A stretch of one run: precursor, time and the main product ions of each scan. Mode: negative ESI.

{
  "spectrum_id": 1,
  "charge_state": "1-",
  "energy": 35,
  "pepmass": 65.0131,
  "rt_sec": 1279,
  "peakList": [[64.005,0.02],[65.013,1.00]]
}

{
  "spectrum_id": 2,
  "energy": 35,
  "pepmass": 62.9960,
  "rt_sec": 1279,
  "peakList": [[60.992,0.01],[62.996,1.00]]
}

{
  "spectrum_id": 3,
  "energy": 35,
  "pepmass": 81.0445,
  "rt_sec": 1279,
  "peakList": [[64.018,0.04],[65.013,0.17],[75.928,0.01],[81.045,1.00]]
}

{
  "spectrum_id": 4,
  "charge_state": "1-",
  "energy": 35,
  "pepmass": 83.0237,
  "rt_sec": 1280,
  "peakList": [[65.013,0.02],[65.997,0.01],[68.000,0.01],[83.024,1.00]]
}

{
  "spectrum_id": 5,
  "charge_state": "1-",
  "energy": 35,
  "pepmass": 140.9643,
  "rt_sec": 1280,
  "peakList": [[63.961,0.06],[74.993,1.00],[75.993,0.01],[99.055,0.03],[114.008,0.01]]
}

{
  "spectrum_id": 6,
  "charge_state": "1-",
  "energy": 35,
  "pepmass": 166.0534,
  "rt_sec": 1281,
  "peakList": [[65.013,0.03],[67.029,0.03],[74.993,0.04],[79.956,0.47],[80.964,0.03],[81.045,0.09],[82.040,0.06],[97.040,0.09],[108.056,0.02],[109.040,0.04],[123.055,0.03],[123.067,0.02],[124.051,0.16],[125.035,0.05],[136.051,0.02],[139.050,0.04],[150.008,0.03],[166.053,1.00]]
}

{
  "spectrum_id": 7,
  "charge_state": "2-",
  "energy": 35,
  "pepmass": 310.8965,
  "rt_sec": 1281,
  "peakList": [[236.846,0.30],[236.944,0.39],[249.933,0.74],[250.435,0.50],[262.430,0.32],[262.926,0.26],[263.425,0.33],[271.928,1.00],[272.428,0.39],[280.340,0.28],[280.934,0.26],[284.917,0.87],[285.423,0.26],[288.410,0.29],[293.902,0.28],[297.907,0.38],[306.912,0.31],[328.932,0.41]]
}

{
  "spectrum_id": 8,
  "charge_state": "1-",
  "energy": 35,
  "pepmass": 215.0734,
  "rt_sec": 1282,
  "peakList": [[65.957,0.11],[66.965,0.20],[74.993,0.02],[92.049,0.03],[93.053,0.04],[132.983,0.03],[138.038,0.02],[142.996,0.03],[144.000,0.05],[144.008,0.04],[147.100,0.08],[148.961,0.20],[149.115,0.12],[159.011,0.02],[174.940,0.05],[188.954,0.02],[192.951,0.03],[215.074,1.00]]
}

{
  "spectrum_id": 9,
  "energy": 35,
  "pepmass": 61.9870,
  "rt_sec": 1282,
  "peakList": [[60.992,0.01],[61.987,1.00],[61.995,0.54]]
}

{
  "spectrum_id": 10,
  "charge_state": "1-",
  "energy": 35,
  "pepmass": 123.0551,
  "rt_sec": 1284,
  "peakList": [[58.029,0.16],[64.018,0.10],[65.013,0.15],[66.008,0.03],[79.029,0.04],[81.045,0.90],[82.028,0.27],[82.040,0.07],[95.024,0.04],[95.060,0.06],[96.044,0.08],[123.055,1.00]]
}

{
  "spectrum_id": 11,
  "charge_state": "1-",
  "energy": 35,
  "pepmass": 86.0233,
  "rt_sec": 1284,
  "peakList": [[52.593,0.03],[53.489,0.03],[68.013,0.03],[70.201,0.03],[86.023,1.00]]
}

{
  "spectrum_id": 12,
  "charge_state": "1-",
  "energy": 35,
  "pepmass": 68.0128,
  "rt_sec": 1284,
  "peakList": [[50.002,0.37],[65.997,0.03],[68.013,1.00]]
}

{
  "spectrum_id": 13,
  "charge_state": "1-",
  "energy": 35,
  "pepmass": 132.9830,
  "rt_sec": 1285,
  "peakList": [[65.013,0.04],[65.997,0.01],[67.029,0.01],[74.993,0.09],[82.040,0.01],[91.029,0.04],[92.024,0.01],[92.032,0.01],[93.000,0.03],[105.045,0.01],[106.040,0.03],[132.983,1.00]]
}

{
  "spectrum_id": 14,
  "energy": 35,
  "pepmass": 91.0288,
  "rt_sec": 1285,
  "peakList": [[50.002,0.22],[64.018,0.05],[71.939,0.03],[74.990,0.29],[91.029,1.00]]
}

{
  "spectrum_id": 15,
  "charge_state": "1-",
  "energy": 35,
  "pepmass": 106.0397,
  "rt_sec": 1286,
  "peakList": [[56.906,0.01],[64.018,0.11],[65.013,0.14],[65.997,0.01],[73.887,0.01],[106.040,1.00]]
}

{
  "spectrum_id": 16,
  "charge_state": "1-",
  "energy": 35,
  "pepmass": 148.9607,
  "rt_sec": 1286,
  "peakList": [[65.013,0.02],[65.997,0.01],[67.029,0.01],[74.993,0.58],[75.993,0.01],[81.044,0.01],[82.040,0.01],[90.970,0.01],[106.040,0.05],[107.024,0.01],[108.055,0.01],[121.051,0.01],[122.035,0.01],[148.961,1.00]]
}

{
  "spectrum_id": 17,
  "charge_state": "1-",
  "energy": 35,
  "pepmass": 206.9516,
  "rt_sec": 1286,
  "peakList": [[74.993,0.01],[132.983,0.07],[188.941,0.01],[206.952,1.00]]
}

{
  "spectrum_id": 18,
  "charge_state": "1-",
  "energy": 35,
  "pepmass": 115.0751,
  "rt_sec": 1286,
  "peakList": [[50.953,0.04],[58.029,0.04],[59.012,0.07],[68.084,0.04],[71.012,0.05],[71.049,0.13],[73.039,0.29],[74.084,0.03],[74.993,0.43],[76.008,0.04],[82.874,0.04],[89.013,0.13],[106.981,0.03],[115.075,1.00]]
}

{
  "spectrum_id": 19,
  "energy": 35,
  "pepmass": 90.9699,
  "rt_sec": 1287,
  "peakList": [[50.002,0.11],[64.018,0.02],[65.013,0.01],[74.989,0.12],[90.970,1.00]]
}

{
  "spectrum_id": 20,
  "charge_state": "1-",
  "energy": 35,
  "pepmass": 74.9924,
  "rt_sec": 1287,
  "peakList": [[74.993,1.00]]
}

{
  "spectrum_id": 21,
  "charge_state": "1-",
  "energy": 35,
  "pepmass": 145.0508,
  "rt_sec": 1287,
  "peakList": [[64.018,0.04],[65.013,0.06],[67.907,0.02],[72.055,0.02],[72.891,0.02],[76.053,0.02],[77.013,0.11],[91.029,0.03],[101.059,0.02],[104.024,0.02],[118.040,1.00],[145.051,0.42]]
}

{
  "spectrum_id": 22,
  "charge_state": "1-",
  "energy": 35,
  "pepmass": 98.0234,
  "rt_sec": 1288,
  "peakList": [[66.009,0.04],[70.029,0.05],[80.013,0.02],[80.024,0.02],[80.960,0.02],[95.910,0.02],[98.023,1.00]]
}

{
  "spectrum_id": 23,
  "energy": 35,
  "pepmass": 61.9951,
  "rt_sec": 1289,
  "peakList": [[60.992,0.01],[61.987,1.00],[61.995,0.54]]
}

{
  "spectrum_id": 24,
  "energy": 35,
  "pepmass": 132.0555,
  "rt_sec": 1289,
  "peakList": [[50.002,0.04],[58.028,0.02],[63.901,0.02],[64.018,0.07],[65.013,0.17],[67.029,0.62],[74.993,0.11],[77.013,0.04],[81.045,0.18],[89.013,0.02],[90.017,0.02],[90.034,0.03],[91.029,1.00],[93.000,0.03],[105.045,0.33],[106.040,0.03],[130.040,0.03],[132.056,0.93]]
}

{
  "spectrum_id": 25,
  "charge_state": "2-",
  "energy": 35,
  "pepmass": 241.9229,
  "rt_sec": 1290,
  "peakList": [[74.993,0.72],[122.104,0.09],[175.974,0.09],[185.877,0.08],[202.954,0.19],[215.943,0.53],[216.444,0.21],[221.898,0.10],[226.892,0.09],[228.933,0.77],[228.945,0.11],[229.433,0.46],[241.923,1.00],[245.117,0.08],[250.939,0.18],[251.439,0.10],[330.936,0.09],[396.808,0.09]]
}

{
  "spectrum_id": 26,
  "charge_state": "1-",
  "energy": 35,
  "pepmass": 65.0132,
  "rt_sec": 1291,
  "peakList": [[64.005,0.02],[65.013,1.00]]
}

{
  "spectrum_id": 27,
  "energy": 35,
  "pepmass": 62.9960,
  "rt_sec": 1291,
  "peakList": [[62.996,1.00]]
}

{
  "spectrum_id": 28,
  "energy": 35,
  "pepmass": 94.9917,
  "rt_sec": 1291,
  "peakList": [[58.971,0.01],[68.013,0.03],[76.969,1.00],[78.918,0.02],[94.992,0.57]]
}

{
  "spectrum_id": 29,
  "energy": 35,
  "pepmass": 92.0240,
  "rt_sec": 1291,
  "peakList": [[50.002,0.07],[51.006,0.02],[64.005,0.01],[64.018,0.02],[65.013,1.00],[92.024,0.60]]
}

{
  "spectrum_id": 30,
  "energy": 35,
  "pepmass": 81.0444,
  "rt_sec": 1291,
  "peakList": [[64.018,0.04],[65.013,0.18],[81.045,1.00]]
}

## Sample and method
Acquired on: Q Exactive
Run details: run type: pooled QC; method: HILIC negative mode DDA; chromatography: HILIC; SeQuant ZIC- pHILIC (150 x 2.1mm,5um); material: Marine particulate matter
Study: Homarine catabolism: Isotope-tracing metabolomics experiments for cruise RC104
